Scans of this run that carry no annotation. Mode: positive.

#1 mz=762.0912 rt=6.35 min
mz_array <- c(184.0735, 577.5191, 185.0761, 186.0774, 352.3960, 582.5507, 621.5425, 340.3880, 340.3993, 621.4858, 187.0817, 600.5637, 620.5175, 125.0017, 386.2798)
intensity_array <- c(100, 60, 31, 23, 14, 4, 4, 4, 4, 3, 3, 3, 3, 3, 2)

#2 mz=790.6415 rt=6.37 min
mz_array <- c(605.5491, 649.5173, 352.2853, 339.2897, 265.2529, 607.1665, 341.3059, 603.6202, 267.2680, 788.0232, 354.2987, 526.3148)
intensity_array <- c(100, 48, 6, 5, 4, 4, 3, 3, 2, 2, 2, 2)

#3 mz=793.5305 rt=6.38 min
mz_array <- c(608.5599, 606.5539, 607.5593, 652.5283, 605.5496, 651.5272, 650.5242)
intensity_array <- c(100, 37, 31, 21, 5, 4, 4)

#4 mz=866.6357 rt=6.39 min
mz_array <- c(808.5854, 681.5811, 184.0729)
intensity_array <- c(100, 73, 10)

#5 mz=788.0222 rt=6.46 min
mz_array <- c(603.5337, 184.0740, 185.0745, 186.0775, 745.4857, 647.5072, 647.4821, 352.2887, 340.3878, 265.2505, 187.0785)
intensity_array <- c(100, 69, 26, 16, 8, 4, 3, 3, 3, 2, 2)

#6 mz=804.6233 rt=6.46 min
mz_array <- c(605.5489, 746.5684, 184.0728)
intensity_array <- c(100, 84, 17)

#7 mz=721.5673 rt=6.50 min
mz_array <- c(721.5710, 524.4733, 184.0735, 542.4857, 313.2740, 314.2769, 285.2434, 185.0767, 286.2448, 523.4766, 340.3952, 541.4819, 186.0798, 606.5566, 704.5385, 368.4198, 523.4552, 578.5106, 354.3678, 580.5228, 524.5402, 719.2480)
intensity_array <- c(100, 19, 14, 7, 7, 6, 6, 4, 4, 4, 3, 2, 2, 2, 2, 2, 1, 1, 1, 1, 1, 1)

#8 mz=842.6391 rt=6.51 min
mz_array <- c(784.5834, 657.5770, 184.0732, 701.5461)
intensity_array <- c(100, 21, 11, 5)

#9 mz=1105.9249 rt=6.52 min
mz_array <- c(766.5569, 1105.9268, 625.5168, 184.0719, 340.4007)
intensity_array <- c(100, 58, 38, 3, 2)

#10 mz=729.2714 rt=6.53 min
mz_array <- c(549.5458, 567.5542, 566.5510, 184.0752, 548.5342, 548.5206, 339.2961, 340.2929, 265.2732, 390.2849, 264.2641, 547.5274, 565.5417, 266.2806, 603.5189, 603.5466, 549.5034, 283.2798, 670.4430, 551.5486, 548.5594, 536.5253, 531.5382)
intensity_array <- c(100, 72, 72, 35, 27, 26, 16, 14, 12, 11, 10, 10, 9, 8, 7, 7, 7, 6, 5, 4, 4, 2, 2)

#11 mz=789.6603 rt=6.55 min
mz_array <- c(604.5341, 731.6068, 605.5419, 184.0734, 603.5341, 648.4930, 730.4891)
intensity_array <- c(100, 83, 48, 20, 8, 3, 3)

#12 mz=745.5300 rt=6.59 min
mz_array <- c(727.5917, 565.5396, 547.5284, 264.2687, 265.2720, 564.5346, 184.0731, 546.5250, 535.5261, 583.5457, 549.5428, 734.5662, 252.2693, 726.5894)
intensity_array <- c(100, 42, 36, 14, 11, 9, 8, 8, 7, 5, 5, 5, 2, 2)

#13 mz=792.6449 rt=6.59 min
mz_array <- c(734.5704, 607.5573, 651.5352, 184.0733, 606.5513, 605.5490, 365.3062)
intensity_array <- c(100, 53, 39, 33, 11, 8, 2)

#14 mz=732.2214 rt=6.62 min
mz_array <- c(184.0732, 185.0770, 591.5290, 714.5980, 125.0000, 590.5221)
intensity_array <- c(100, 11, 7, 3, 3, 2)

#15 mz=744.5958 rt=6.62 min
mz_array <- c(744.5907, 726.5877, 564.5355, 546.5245, 184.0732, 264.2688, 603.5248, 534.5244, 582.5431, 548.5388, 252.2664, 236.2361, 282.2789)
intensity_array <- c(100, 75, 32, 28, 24, 15, 6, 6, 4, 4, 3, 2, 2)

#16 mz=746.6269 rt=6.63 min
mz_array <- c(728.5933, 549.4881, 184.0736, 313.2733, 311.2589, 566.5430, 548.5261, 567.5005, 565.5359, 547.5302, 265.2741, 264.2692, 185.0760, 536.5275, 564.5422, 550.5462, 584.5540, 546.5187, 266.2744, 186.0771, 605.5395)
intensity_array <- c(100, 66, 57, 50, 32, 22, 21, 21, 9, 8, 8, 7, 7, 4, 4, 4, 3, 3, 3, 3, 2)

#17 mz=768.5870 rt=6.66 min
mz_array <- c(768.5825, 627.5334, 184.0734, 760.5812)
intensity_array <- c(100, 40, 16, 4)

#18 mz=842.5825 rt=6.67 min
mz_array <- c(842.5719, 701.5475, 657.5797)
intensity_array <- c(100, 63, 49)

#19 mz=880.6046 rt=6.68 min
mz_array <- c(782.6501, 800.6608, 602.5873, 620.5936, 880.6097, 264.2687, 590.5872, 862.6168, 604.6073)
intensity_array <- c(100, 29, 22, 19, 12, 8, 4, 3, 2)

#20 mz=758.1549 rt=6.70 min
mz_array <- c(184.0724, 185.0748, 755.5981, 733.6328, 696.5341)
intensity_array <- c(100, 7, 3, 3, 2)

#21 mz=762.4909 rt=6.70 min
mz_array <- c(184.0727, 185.0754, 186.0771, 760.1599, 124.9997, 86.0974, 497.3447)
intensity_array <- c(100, 54, 30, 11, 7, 3, 2)

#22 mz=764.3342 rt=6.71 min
mz_array <- c(184.0725, 185.0762, 186.0773, 579.5341, 623.5019, 187.0787, 124.9979)
intensity_array <- c(100, 48, 46, 13, 10, 10, 4)

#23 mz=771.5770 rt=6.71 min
mz_array <- c(753.6044, 760.5811, 591.5524, 573.5422, 184.0730, 262.2517, 263.2568, 590.5505, 572.5391, 723.5039, 575.5674, 630.5477, 599.5014, 561.5355, 752.6148, 609.5601, 561.5577)
intensity_array <- c(100, 51, 36, 26, 21, 11, 7, 6, 5, 5, 4, 4, 3, 3, 3, 3, 2)

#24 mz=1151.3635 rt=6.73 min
mz_array <- c(782.5650, 760.5837, 1151.3639, 783.5746, 723.4905, 761.5851, 184.0706)
intensity_array <- c(100, 82, 47, 15, 10, 10, 5)

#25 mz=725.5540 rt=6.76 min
mz_array <- c(362.2765, 361.2710, 584.5121, 364.2603, 365.2643, 485.2829, 707.5195, 484.2791, 266.2822, 279.2682, 203.1788, 267.2876, 280.2683, 269.2275, 439.2996)
intensity_array <- c(100, 89, 59, 56, 48, 11, 9, 6, 5, 5, 4, 3, 3, 3, 3)

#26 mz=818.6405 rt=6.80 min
mz_array <- c(760.5861, 184.0730, 677.5528)
intensity_array <- c(100, 14, 9)

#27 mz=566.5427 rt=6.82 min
mz_array <- c(548.5391, 264.2684, 530.5334, 282.2772, 252.2692, 548.5815, 284.3052, 518.5314, 548.4863)
intensity_array <- c(100, 75, 14, 12, 6, 4, 4, 3, 2)

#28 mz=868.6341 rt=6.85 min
mz_array <- c(810.6001, 683.5945, 727.5608, 184.0729)
intensity_array <- c(100, 32, 16, 10)

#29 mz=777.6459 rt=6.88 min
mz_array <- c(777.6359, 184.0734, 388.2931, 636.5414, 387.2892, 390.2766, 391.2803, 592.5689, 362.2779, 361.2741, 416.2931, 417.2948, 389.3048, 759.5575, 511.3022, 635.5354, 389.2648, 510.3001, 185.0752, 775.0936, 719.5657, 186.0764, 591.5684)
intensity_array <- c(100, 42, 38, 33, 28, 21, 12, 12, 7, 7, 7, 6, 4, 3, 2, 2, 2, 2, 2, 1, 1, 1, 1)

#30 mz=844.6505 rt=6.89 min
mz_array <- c(786.6001, 659.5958, 703.5658, 184.0736)
intensity_array <- c(100, 27, 26, 12)

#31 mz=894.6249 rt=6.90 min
mz_array <- c(836.6155, 796.6576, 814.6939, 709.6110, 652.6500, 634.6327, 184.0735, 616.6033, 650.6414, 812.6977, 651.6469, 632.6315, 264.2681, 633.6342, 794.6683)
intensity_array <- c(100, 33, 22, 16, 15, 11, 10, 8, 7, 5, 5, 4, 3, 3, 2)

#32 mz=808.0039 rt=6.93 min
mz_array <- c(184.0743, 749.5857, 625.5217, 749.4847, 790.6389, 628.5764, 786.6177, 653.5728, 749.5571, 610.5882, 628.6066, 185.0806, 790.6604, 749.5214, 790.6038, 775.5949, 749.6483, 603.5473, 750.6013, 146.9800, 127.1415, 124.9989, 86.0987, 807.9938, 761.5826, 652.5206, 603.5092)
intensity_array <- c(100, 75, 69, 53, 38, 28, 22, 20, 17, 15, 14, 13, 12, 12, 9, 9, 9, 8, 6, 6, 5, 5, 4, 3, 3, 3, 3)

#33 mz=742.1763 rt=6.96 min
mz_array <- c(601.5220, 724.6066, 562.5538, 627.5414, 683.5013, 278.2816, 603.5330, 683.4790, 537.5309, 627.5174, 341.3052, 580.5701, 264.2673, 265.2526, 184.0722, 683.5278, 559.5157, 263.2347, 250.2542, 237.2387, 724.6360, 683.5522, 203.1895, 421.2709, 184.0830)
intensity_array <- c(100, 48, 46, 35, 30, 22, 19, 15, 13, 13, 12, 10, 8, 7, 6, 5, 5, 4, 4, 4, 4, 4, 3, 3, 3)

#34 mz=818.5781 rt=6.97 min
mz_array <- c(633.5808, 818.5845, 677.5507, 760.5847, 184.0733)
intensity_array <- c(100, 65, 37, 20, 4)

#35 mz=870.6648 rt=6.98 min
mz_array <- c(812.6139, 870.6577, 184.0726, 685.6053, 769.5602, 787.6016, 684.6015)
intensity_array <- c(100, 68, 13, 13, 3, 2, 2)

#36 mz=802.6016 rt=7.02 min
mz_array <- c(744.5866, 413.3032, 390.2771, 661.5554, 184.0726, 415.3207, 536.3141, 603.5380, 640.6241, 785.6382, 767.6244, 784.5667, 388.2650, 292.2983)
intensity_array <- c(100, 57, 29, 24, 16, 7, 5, 5, 4, 3, 3, 3, 3, 2)

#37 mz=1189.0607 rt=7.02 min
mz_array <- c(1183.7230, 1183.3848, 1120.6957, 1120.3573, 1050.1865, 1087.6711, 1173.2585, 993.6441, 937.1033, 1173.7710, 1189.0570, 289.1504, 1139.7045, 1087.3324, 1123.7222, 1177.7090, 614.3216, 1184.0596, 1050.6982, 588.3080, 831.0313, 1014.5646, 1178.0343, 902.4620, 1139.3761, 994.1439, 937.6021, 887.5851, 402.2368, 713.3815, 190.0836, 1124.2567, 927.5213, 826.4927, 713.4080, 1015.5649)
intensity_array <- c(100, 65, 32, 27, 10, 10, 9, 8, 8, 8, 8, 7, 7, 7, 6, 6, 6, 6, 5, 5, 4, 4, 4, 4, 4, 3, 3, 3, 3, 3, 2, 2, 2, 2, 2, 2)

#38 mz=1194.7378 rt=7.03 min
mz_array <- c(1183.7189, 1183.3867, 1120.6942, 1120.3522, 1189.4014, 1184.0508, 1189.0553, 1178.0479, 289.1502, 1139.7135, 1173.2708, 1087.3434, 1087.6758, 1050.1846, 1177.6980, 1139.3674, 1194.7444, 1177.7319, 1114.6901, 588.3094)
intensity_array <- c(100, 61, 18, 13, 13, 7, 7, 5, 4, 4, 4, 4, 3, 3, 3, 3, 3, 3, 2, 2)

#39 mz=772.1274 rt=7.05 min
mz_array <- c(610.5730, 630.5499, 184.0731, 631.5568, 592.5673, 629.5436, 185.0750, 603.5325, 574.5505, 186.0779, 125.0018, 746.6047, 768.5898, 505.3510)
intensity_array <- c(100, 79, 74, 70, 55, 13, 10, 4, 3, 3, 3, 3, 2, 2)

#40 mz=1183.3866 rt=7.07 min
mz_array <- c(1183.3785, 1120.6941, 1120.3572, 1178.0372, 1177.7039, 1173.2515, 1050.1859, 937.1061, 289.1516, 1087.6835, 993.6490, 1123.7224, 1087.3392, 1124.2357, 1139.6970, 1173.7727, 887.5756, 588.3074, 614.3257, 1050.6901, 937.5956, 1139.3766, 716.3726, 888.0718, 831.0341, 1173.7416, 1121.0223, 402.2327, 713.4014, 994.1522, 1178.3826, 1161.5936, 803.4135, 1049.9762, 1113.6228, 902.4447)
intensity_array <- c(100, 40, 33, 11, 10, 10, 9, 9, 9, 9, 8, 7, 6, 6, 6, 5, 5, 4, 4, 4, 4, 4, 3, 3, 3, 3, 3, 3, 3, 3, 2, 2, 2, 2, 2, 2)

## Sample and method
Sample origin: Mus musculus
Study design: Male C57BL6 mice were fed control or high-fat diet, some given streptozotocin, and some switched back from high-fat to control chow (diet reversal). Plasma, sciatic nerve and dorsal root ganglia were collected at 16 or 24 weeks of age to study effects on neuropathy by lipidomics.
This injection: time: 24 weeks of age; strain: C57BL/6; material: sciatic nerve; treatment: high-fat diet, diet reversed to control
Data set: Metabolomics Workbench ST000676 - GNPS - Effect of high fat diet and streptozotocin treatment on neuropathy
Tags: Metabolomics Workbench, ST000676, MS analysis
